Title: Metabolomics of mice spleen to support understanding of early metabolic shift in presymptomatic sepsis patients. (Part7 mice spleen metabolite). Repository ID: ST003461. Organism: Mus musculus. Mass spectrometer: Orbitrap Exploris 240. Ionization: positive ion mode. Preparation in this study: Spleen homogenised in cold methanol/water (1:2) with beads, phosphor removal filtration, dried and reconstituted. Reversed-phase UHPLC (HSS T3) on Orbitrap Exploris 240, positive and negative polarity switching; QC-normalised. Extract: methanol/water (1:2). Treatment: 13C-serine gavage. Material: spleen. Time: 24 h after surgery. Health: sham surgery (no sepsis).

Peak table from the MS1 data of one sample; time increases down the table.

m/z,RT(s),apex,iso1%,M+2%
800.851,337,9.0e5,76,-
282.143,337,7.3e5,-,-
242.150,337,7.1e5,-,-
749.183,337,6.3e5,-,-
406.243,337,5.7e5,57,-
749.434,337,5.3e5,-,-
667.878,337,5.0e5,-,-
382.163,337,4.7e5,-,-
421.764,337,4.6e5,-,-
667.711,337,3.8e5,79,-
748.932,337,3.5e5,-,-
485.359,338,1.8e6,31,-
801.452,338,1.8e6,-,-
671.135,338,1.5e6,48,-
685.391,338,1.2e6,42,-
670.884,338,1.2e6,111,-
801.653,338,1.1e6,-,-
157.134,338,9.5e5,-,-
685.141,338,9.3e5,105,-
225.121,338,9.1e5,-,-
496.256,338,8.2e5,46,-
796.431,338,6.0e5,-,-
522.291,338,6.0e5,78,-
894.177,338,5.4e5,171,-
305.111,338,4.8e5,-,-
86.096,338,4.4e5,-,-
318.166,338,3.4e5,-,-
804.057,338,3.4e5,-,-
803.854,338,3.4e5,-,-
185.128,338,3.4e5,-,-
796.832,338,3.1e5,-,-
913.852,338,2.8e5,-,-
688.895,338,1.5e6,56,-
290.171,338,1.3e6,-,-
688.644,338,1.3e6,113,-
654.874,338,1.1e6,-,-
654.707,338,9.5e5,74,-
788.451,338,6.9e5,-,-
796.230,338,6.7e5,-,-
788.249,338,6.7e5,-,-
316.212,338,6.6e5,-,-
796.029,338,6.3e5,34,-
340.198,338,6.0e5,-,-
654.539,338,5.9e5,120,-
655.209,338,5.5e5,-,-
796.632,338,5.3e5,-,-
347.177,338,5.0e5,-,-
788.651,338,4.8e5,-,-
790.243,338,4.5e5,-,-
384.685,338,4.3e5,-,-
312.153,338,4.2e5,-,-
850.247,338,4.1e5,-,-
788.851,338,4.0e5,-,-
788.050,338,3.9e5,-,-
918.190,338,3.5e5,-,-
789.842,338,3.1e5,-,-
87.295,338,3.1e5,-,-
790.044,338,3.1e5,-,-
87.273,338,2.8e5,-,-
275.100,339,2.4e6,15,-
136.076,339,1.7e6,-,-
473.308,339,1.2e6,-,-
542.837,339,9.1e5,-,-
850.498,339,8.1e5,61,-
320.182,339,8.0e5,-,-
850.748,339,6.9e5,-,-
236.092,339,4.9e5,-,-
399.266,339,4.8e5,-,-
415.279,339,4.8e5,-,-
342.164,339,4.7e5,-,-
475.288,339,4.1e5,-,-
430.278,339,3.6e5,-,-
484.624,339,2.8e5,-,-
286.176,340,2.1e6,-,-
331.234,340,1.7e6,-,-
692.043,340,9.8e5,96,-
324.192,340,8.4e5,-,-
608.315,340,7.0e5,86,-
345.213,340,5.5e5,-,-
547.309,340,4.8e5,-,-
151.096,340,3.6e5,-,-
84.249,340,3.1e5,-,-
89.060,340,1.4e6,-,-
133.086,340,1.2e6,-,-
217.105,340,1.1e6,-,-
319.140,340,1.1e6,-,-
306.179,340,9.5e5,-,-
398.142,340,9.4e5,-,-
303.132,340,8.0e5,-,-
177.112,340,5.3e5,-,-
475.311,340,4.4e5,-,-
379.209,340,4.2e5,-,-
317.210,340,4.1e5,-,-
182.081,340,3.7e5,-,-
317.182,340,2.9e5,-,-
479.500,340,2.9e5,-,-
632.035,341,2.6e6,-,-
359.240,341,2.2e6,-,-
401.287,341,1.9e6,-,-
292.133,341,1.7e6,-,-
